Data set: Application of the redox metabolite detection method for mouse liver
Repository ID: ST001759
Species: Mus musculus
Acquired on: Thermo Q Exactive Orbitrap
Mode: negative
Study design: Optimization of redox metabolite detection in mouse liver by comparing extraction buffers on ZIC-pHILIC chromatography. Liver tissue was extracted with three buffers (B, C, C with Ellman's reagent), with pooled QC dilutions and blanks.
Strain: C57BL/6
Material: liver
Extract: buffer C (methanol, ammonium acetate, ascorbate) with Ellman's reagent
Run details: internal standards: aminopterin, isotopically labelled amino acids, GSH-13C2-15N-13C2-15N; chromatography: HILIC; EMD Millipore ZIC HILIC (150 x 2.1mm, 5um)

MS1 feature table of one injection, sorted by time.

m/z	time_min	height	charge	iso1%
494.891	4.88	2.4e5	-	-
395.008	4.88	1.7e5	-	-
277.995	4.88	1.7e5	-	-
254.698	4.88	1.3e5	-	-
162.002	4.88	1.1e5	-	-
245.982	4.88	9.8e4	-	-
306.963	4.88	5.8e4	-	-
350.964	4.88	4.2e4	-	-
226.009	4.88	3.8e4	-	-
395.940	4.90	3.7e4	-	-
243.062	4.90	3.6e5	-	-
170.995	4.90	2.3e5	-	-
196.984	4.90	2.1e5	-	-
721.160	4.90	1.6e5	-	-
177.092	4.90	1.4e5	-	-
297.047	4.90	1.4e5	-	-
129.056	4.90	1.1e5	-	-
299.035	4.90	8.8e4	-	-
87.995	4.90	7.9e4	-	-
87.996	4.90	7.4e4	-	-
161.046	4.90	7.1e4	-	-
151.994	4.90	5.8e4	-	-
265.044	4.93	1.9e5	-	-
416.093	4.93	3.5e4	-	-
394.894	4.93	3.4e4	-	-
174.099	4.95	2.1e5	-	-
168.082	4.95	1.5e5	-	-
204.979	4.95	6.4e4	-	-
344.035	4.95	5.9e4	-	-
255.032	4.95	5.8e4	-	-
123.986	4.95	4.4e4	-	-
411.123	4.95	3.5e4	-	-
305.037	4.95	3.5e4	-	-
256.974	4.97	4.7e4	-	-
140.982	4.98	3.0e5	-	-
228.205	4.98	1.4e5	-	-
112.023	4.98	1.4e5	-	-
200.174	4.98	9.8e4	-	-
227.072	4.98	9.3e4	-	-
229.958	4.98	7.9e4	-	-
